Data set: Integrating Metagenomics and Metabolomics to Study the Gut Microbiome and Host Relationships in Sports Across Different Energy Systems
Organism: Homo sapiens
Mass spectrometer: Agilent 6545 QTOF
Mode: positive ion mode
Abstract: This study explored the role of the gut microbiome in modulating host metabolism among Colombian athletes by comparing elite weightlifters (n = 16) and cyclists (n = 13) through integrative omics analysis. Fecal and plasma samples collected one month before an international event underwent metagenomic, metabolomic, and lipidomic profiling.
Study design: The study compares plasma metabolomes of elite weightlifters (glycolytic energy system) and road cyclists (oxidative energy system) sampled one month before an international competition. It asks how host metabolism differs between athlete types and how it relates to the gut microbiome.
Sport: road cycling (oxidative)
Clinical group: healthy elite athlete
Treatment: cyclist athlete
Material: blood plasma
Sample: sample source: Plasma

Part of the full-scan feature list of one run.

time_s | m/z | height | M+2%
844 | 103.054 | 9.5e3 | -
844 | 125.096 | 8.5e3 | -
845 | 118.086 | 1.4e4 | -
845 | 340.395 | 1.1e4 | -
847 | 223.064 | 1.4e4 | -
847 | 297.083 | 8.9e3 | -
847 | 281.051 | 8.5e3 | -
853 | 223.064 | 1.5e4 | -
853 | 281.051 | 9.2e3 | -
853 | 335.295 | 8.6e3 | -
854 | 352.322 | 1.6e4 | -
854 | 374.304 | 8.7e3 | -
859 | 427.304 | 1.4e4 | -
863 | 904.479 | 8.6e3 | -
867 | 149.023 | 3.6e4 | -
867 | 398.233 | 3.1e4 | 4
869 | 75.946 | 1.1e4 | -
870 | 509.382 | 9.5e3 | -
871 | 256.264 | 1.5e4 | -
879 | 572.454 | 1.2e4 | 21
880 | 311.164 | 2.2e4 | -
881 | 310.311 | 9.2e3 | -
882 | 675.545 | 1.5e5 | -
883 | 697.527 | 2.1e4 | 11
885 | 754.540 | 2.2e4 | -
885 | 677.551 | 1.5e4 | -
888 | 313.274 | 1.8e4 | -
893 | 368.426 | 9.4e4 | 4
893 | 282.280 | 3.2e4 | -
894 | 552.404 | 3.2e4 | 8
894 | 269.227 | 2.0e4 | -
894 | 536.469 | 8.9e3 | -
898 | 452.359 | 9.5e3 | -
905 | 313.275 | 6.9e4 | -
905 | 239.237 | 3.4e4 | -
905 | 619.492 | 2.4e4 | 11
905 | 353.267 | 2.1e4 | -
905 | 257.248 | 1.5e4 | -
905 | 109.101 | 1.5e4 | -
905 | 95.086 | 1.4e4 | -
905 | 691.531 | 1.2e4 | -
905 | 331.285 | 9.6e3 | -
906 | 376.319 | 1.6e4 | -
908 | 782.572 | 5.8e5 | -
908 | 808.586 | 2.6e5 | -
908 | 804.553 | 8.5e4 | -
908 | 756.555 | 6.7e4 | -
908 | 732.555 | 4.3e4 | -
908 | 778.538 | 1.2e4 | -
908 | 820.527 | 1.1e4 | -
908 | 337.167 | 1.1e4 | -
908 | 281.248 | 9.3e3 | -
909 | 830.570 | 4.8e4 | -
912 | 336.327 | 1.3e4 | -
924 | 512.468 | 1.9e4 | -
924 | 771.609 | 1.1e4 | -
925 | 538.484 | 2.2e4 | -
925 | 825.483 | 1.1e4 | -
925 | 540.447 | 8.7e3 | -
928 | 701.561 | 4.6e5 | -
928 | 723.543 | 3.7e4 | -
929 | 703.578 | 8.7e5 | 10
930 | 704.636 | 3.9e4 | -
930 | 741.532 | 1.2e4 | 29
931 | 184.073 | 5.8e4 | -
931 | 371.102 | 2.2e4 | 20
931 | 355.070 | 9.1e3 | -
931 | 223.064 | 9.1e3 | -
932 | 725.558 | 7.0e4 | -
933 | 706.586 | 1.6e4 | -
933 | 757.621 | 9.4e3 | -
934 | 732.608 | 1.4e4 | -
936 | 371.101 | 1.8e4 | -
942 | 731.605 | 2.2e4 | -
942 | 430.383 | 8.9e3 | -
943 | 786.658 | 3.2e4 | -
943 | 619.492 | 1.1e4 | -
949 | 469.390 | 5.1e4 | -
949 | 491.372 | 1.4e4 | -
949 | 433.369 | 1.2e4 | -
952 | 521.421 | 3.4e4 | -
953 | 561.414 | 1.0e4 | -
955 | 806.572 | 5.0e5 | -
955 | 801.555 | 8.5e4 | 17
955 | 834.602 | 7.2e4 | 27
955 | 828.554 | 6.6e4 | -
955 | 219.175 | 3.2e4 | -
955 | 856.585 | 1.2e4 | -
955 | 734.568 | 9.7e3 | -
955 | 844.526 | 8.6e3 | -
957 | 338.343 | 5.7e5 | 3
957 | 406.330 | 6.5e4 | 4
957 | 321.316 | 1.7e4 | -
957 | 384.348 | 1.6e4 | -
957 | 422.304 | 1.1e4 | -
959 | 540.500 | 2.1e4 | -
960 | 563.429 | 2.0e4 | 11
960 | 281.248 | 1.3e4 | -
960 | 474.314 | 9.1e3 | -
965 | 614.600 | 1.4e4 | -
965 | 469.390 | 1.3e4 | -
965 | 284.296 | 9.3e3 | -
965 | 577.483 | 1.5e4 | -
966 | 812.670 | 1.6e4 | -
966 | 746.604 | 1.1e4 | -
967 | 758.576 | 1.5e6 | -
967 | 784.587 | 5.4e5 | -
967 | 810.603 | 2.4e5 | 27
967 | 796.527 | 4.3e4 | 25
967 | 744.556 | 3.8e4 | -
967 | 792.590 | 2.9e4 | -
967 | 822.542 | 1.2e4 | -
967 | 809.649 | 1.1e4 | -
968 | 796.618 | 2.5e4 | -
968 | 796.587 | 2.2e4 | -
970 | 696.652 | 1.2e4 | -
972 | 813.682 | 1.1e4 | -
974 | 281.248 | 1.6e4 | -
974 | 563.429 | 1.4e4 | -
974 | 623.454 | 1.0e4 | -
975 | 310.311 | 7.7e4 | -
975 | 760.644 | 5.3e4 | -
976 | 518.370 | 1.8e4 | -
976 | 381.300 | 1.1e4 | -
976 | 419.316 | 1.0e4 | -
977 | 784.648 | 5.5e4 | -
977 | 601.441 | 1.6e4 | -
977 | 750.545 | 8.7e3 | -
978 | 811.667 | 2.8e4 | -
979 | 745.559 | 1.8e4 | -
979 | 575.468 | 1.3e4 | -
979 | 593.479 | 1.2e4 | -
980 | 579.427 | 2.0e4 | -
980 | 642.631 | 2.0e4 | 13
983 | 759.645 | 9.4e4 | -
983 | 557.414 | 2.2e4 | -
985 | 730.540 | 6.2e4 | -
985 | 772.619 | 1.1e4 | -
986 | 535.401 | 1.6e4 | -
987 | 494.567 | 1.2e4 | -
989 | 731.543 | 2.9e4 | -
989 | 513.388 | 1.2e4 | -
990 | 336.327 | 2.8e4 | -
991 | 640.589 | 4.4e4 | 12
991 | 341.306 | 1.0e4 | -
991 | 766.536 | 9.6e3 | -
992 | 832.585 | 4.2e4 | -
992 | 647.514 | 1.9e4 | -
992 | 406.330 | 1.3e4 | -
992 | 340.357 | 1.1e4 | -
992 | 577.483 | 1.1e4 | -
993 | 806.633 | 4.5e4 | -
994 | 666.604 | 1.6e4 | -
995 | 610.579 | 1.3e4 | -
995 | 563.429 | 8.7e3 | -
996 | 531.409 | 2.1e4 | -
996 | 484.343 | 1.1e4 | -
997 | 628.195 | 1.9e4 | 41
997 | 416.353 | 1.8e4 | -
997 | 371.102 | 1.4e4 | -
997 | 684.204 | 8.6e3 | -
998 | 760.583 | 4.5e5 | -
998 | 772.588 | 2.7e4 | -
1000 | 832.633 | 1.3e4 | -
1000 | 366.374 | 1.3e4 | -
1003 | 789.618 | 2.1e4 | -
1005 | 744.590 | 2.4e4 | -
1005 | 787.662 | 1.9e4 | -
1008 | 700.558 | 1.6e4 | -
1009 | 568.430 | 1.3e5 | 10
1011 | 729.593 | 9.4e4 | -
1011 | 656.532 | 1.7e4 | -
1013 | 612.506 | 1.7e4 | -
1013 | 746.570 | 1.5e4 | -
1014 | 814.626 | 1.0e4 | 22
1015 | 708.513 | 1.2e4 | 17
1016 | 663.456 | 2.6e5 | 11
1016 | 680.482 | 3.3e4 | 15
1016 | 568.479 | 2.0e4 | -
1017 | 764.541 | 1.8e4 | -
1018 | 524.453 | 1.9e4 | -
1018 | 366.374 | 1.4e4 | -
1018 | 726.572 | 8.7e3 | -
1019 | 480.427 | 1.5e4 | -
1019 | 593.478 | 1.1e4 | -
1019 | 858.497 | 9.3e3 | -
1020 | 786.660 | 4.1e4 | -
1020 | 758.685 | 1.7e4 | -
1020 | 419.375 | 1.1e4 | -
1020 | 615.460 | 1.1e4 | -
1020 | 375.348 | 1.0e4 | -
1020 | 436.400 | 8.9e3 | -
1021 | 682.547 | 1.0e4 | -
1022 | 673.530 | 2.3e4 | 16
1022 | 522.599 | 2.1e4 | -
1023 | 520.438 | 6.9e4 | 8
1023 | 638.522 | 1.1e4 | -
1023 | 685.437 | 1.0e4 | -
1023 | 765.544 | 9.7e3 | -
1024 | 566.413 | 8.0e4 | 13
1024 | 565.404 | 1.7e4 | -
1024 | 279.233 | 1.3e4 | -
1024 | 564.398 | 1.3e4 | -
1025 | 595.495 | 3.4e4 | 11
1025 | 577.484 | 3.3e4 | -
1025 | 594.495 | 1.4e4 | -
1025 | 612.184 | 1.3e4 | -
1026 | 583.255 | 4.6e4 | -
1026 | 286.131 | 3.0e4 | -
1026 | 631.165 | 9.1e3 | -
1027 | 584.265 | 5.8e5 | -
1027 | 585.271 | 5.3e5 | 6
1027 | 299.140 | 4.4e5 | 2
1027 | 581.241 | 8.6e4 | -
1027 | 283.108 | 8.6e4 | -
1027 | 1042.688 | 3.8e4 | 35
1027 | 607.254 | 2.6e4 | 10
1027 | 603.222 | 1.8e4 | -
1027 | 241.097 | 1.6e4 | -
1027 | 550.469 | 1.3e4 | -
1027 | 867.372 | 1.2e4 | -
1027 | 295.108 | 1.1e4 | -
1027 | 1070.717 | 9.8e3 | -
1027 | 1068.703 | 9.6e3 | -
1029 | 668.621 | 6.6e4 | 11
1029 | 610.185 | 3.1e4 | -
1029 | 298.348 | 2.6e4 | -
1029 | 506.443 | 1.4e4 | -
1030 | 553.484 | 1.2e4 | -
1031 | 780.555 | 3.7e5 | -
1031 | 756.556 | 5.1e4 | -
1031 | 796.527 | 2.2e4 | -
1031 | 575.467 | 1.9e4 | -
1031 | 802.537 | 1.8e4 | -
1031 | 828.554 | 1.5e4 | -
1031 | 790.574 | 1.5e4 | -
1031 | 565.404 | 1.3e4 | -
1031 | 830.567 | 1.1e4 | -
1031 | 564.397 | 9.4e3 | -
1032 | 758.686 | 1.7e4 | -
1032 | 270.316 | 1.3e4 | -
1032 | 519.403 | 1.3e4 | -
1032 | 694.636 | 1.0e4 | -
1034 | 638.610 | 2.4e4 | 15
1034 | 304.301 | 2.0e4 | -
1035 | 617.477 | 5.1e4 | -
1036 | 689.561 | 4.3e4 | 12
1037 | 563.468 | 9.0e3 | -
1038 | 121.051 | 2.1e4 | -
1039 | 776.233 | 1.6e4 | -
1039 | 881.481 | 1.6e4 | -
1039 | 777.234 | 1.3e4 | 44
1041 | 149.024 | 3.0e5 | -
1041 | 121.029 | 2.9e4 | -
1041 | 391.285 | 2.4e4 | -
1041 | 413.267 | 2.3e4 | -
1041 | 167.034 | 1.4e4 | -
1041 | 854.573 | 1.1e4 | -
1042 | 568.429 | 3.6e4 | 13
1044 | 473.319 | 1.8e4 | -
1044 | 619.490 | 1.6e4 | -
1044 | 882.489 | 1.0e4 | -
1045 | 922.292 | 2.2e4 | 79
1045 | 547.521 | 1.9e4 | 12
1045 | 371.316 | 8.9e3 | -
1046 | 982.259 | 4.4e4 | 87
1046 | 778.540 | 1.3e4 | -
1047 | 786.660 | 4.5e4 | -
1047 | 880.478 | 2.7e4 | -
1047 | 312.327 | 1.7e4 | -
1048 | 985.258 | 2.4e4 | -
1048 | 332.332 | 1.5e4 | -
1048 | 628.376 | 1.0e4 | -
1050 | 740.642 | 1.1e4 | -
1051 | 776.233 | 2.1e4 | 53
1051 | 406.330 | 1.3e4 | -
1052 | 338.347 | 1.5e6 | -
1052 | 339.347 | 8.5e5 | 1
1052 | 675.679 | 3.5e5 | 11
1052 | 321.316 | 1.1e5 | 3
1052 | 212.201 | 2.4e4 | -
1052 | 303.306 | 2.4e4 | -
1052 | 254.249 | 2.2e4 | -
1052 | 198.186 | 2.2e4 | -
1052 | 268.264 | 2.1e4 | -
1052 | 128.107 | 2.1e4 | -
1052 | 226.217 | 2.0e4 | -
1052 | 184.170 | 2.0e4 | -
1052 | 282.280 | 2.0e4 | -
1052 | 240.233 | 1.9e4 | -
1052 | 156.139 | 1.7e4 | -
1052 | 114.091 | 1.6e4 | -
1052 | 142.123 | 1.6e4 | -
1052 | 170.154 | 1.6e4 | -
1052 | 296.295 | 1.3e4 | -
1052 | 69.070 | 1.3e4 | -
1052 | 97.101 | 1.2e4 | -
1052 | 109.101 | 1.2e4 | -
1052 | 100.076 | 1.2e4 | -
1052 | 111.117 | 1.1e4 | -
1052 | 340.387 | 1.1e4 | -
1052 | 135.117 | 1.0e4 | -
1052 | 121.101 | 9.7e3 | -
1052 | 149.133 | 8.7e3 | -
1058 | 459.303 | 6.5e4 | -
1058 | 403.241 | 1.4e4 | -
1058 | 476.330 | 1.2e4 | -
1058 | 830.568 | 1.0e4 | -
1060 | 761.589 | 1.4e5 | -
1060 | 788.612 | 6.9e4 | -
1061 | 760.644 | 4.9e4 | -
1062 | 767.580 | 5.6e4 | -
1062 | 796.527 | 2.3e4 | -
1063 | 702.214 | 1.6e4 | 57
1064 | 822.540 | 1.0e4 | -
1064 | 824.557 | 8.9e3 | -
1065 | 786.603 | 4.7e5 | -
1065 | 536.166 | 2.4e5 | 33
1065 | 768.591 | 1.2e5 | -
1065 | 519.139 | 4.4e4 | 33
1065 | 770.599 | 2.5e4 | -
1065 | 415.037 | 1.7e4 | 28
1065 | 836.616 | 1.1e4 | -
1066 | 503.108 | 4.1e4 | 36
1066 | 281.052 | 3.2e4 | 20
1066 | 792.591 | 2.4e4 | -
1066 | 766.576 | 1.2e5 | -
1066 | 784.649 | 5.9e4 | -
1066 | 149.045 | 1.1e4 | -
1067 | 787.606 | 2.1e5 | -
1067 | 808.586 | 1.2e5 | -
1067 | 742.576 | 3.7e4 | -
1067 | 744.586 | 1.7e4 | -
1067 | 788.559 | 1.3e4 | -
1067 | 798.601 | 9.5e3 | -
1068 | 784.586 | 5.5e5 | -
1068 | 804.553 | 9.0e4 | -
1068 | 818.606 | 1.6e4 | -
1068 | 790.574 | 1.5e4 | -
1068 | 773.591 | 1.4e4 | -
1069 | 794.607 | 7.4e4 | -
1069 | 783.636 | 5.4e4 | -
1069 | 769.595 | 5.2e4 | -
1069 | 820.527 | 1.8e4 | -
1069 | 793.594 | 1.2e4 | -
1070 | 782.573 | 1.0e6 | -
1070 | 772.619 | 1.0e4 | -
1071 | 369.352 | 1.5e4 | -
1074 | 100.957 | 2.3e4 | -
1076 | 884.498 | 1.1e4 | 63
1077 | 85.943 | 1.3e4 | -
1077 | 57.935 | 1.3e4 | -
1077 | 615.456 | 8.9e3 | -
1079 | 98.961 | 6.0e4 | -
1080 | 860.498 | 9.2e3 | -
1081 | 77.941 | 1.2e4 | -
1082 | 75.946 | 2.8e4 | -
1084 | 478.330 | 1.1e4 | -
1084 | 116.972 | 1.1e4 | -
1084 | 593.443 | 9.5e3 | -
1137 | 453.784 | 1.5e4 | -
1142 | 128.951 | 8.6e3 | -
1144 | 89.940 | 1.6e4 | -
1145 | 71.929 | 3.4e4 | -
1166 | 70.942 | 1.8e4 | -
1166 | 190.872 | 1.2e4 | -
1167 | 87.924 | 8.8e3 | -
1168 | 90.948 | 6.5e4 | 1
1169 | 72.937 | 2.5e5 | -
1169 | 55.935 | 1.9e4 | -
1170 | 88.932 | 4.0e4 | -
1170 | 81.938 | 3.5e4 | -
1170 | 106.942 | 1.3e4 | -
1170 | 246.862 | 1.2e4 | -
1170 | 97.953 | 9.4e3 | -
1171 | 99.948 | 1.1e5 | -
1171 | 73.945 | 3.8e4 | -
1171 | 113.964 | 1.8e4 | -
1171 | 172.862 | 8.8e3 | -
1173 | 105.935 | 3.0e4 | -
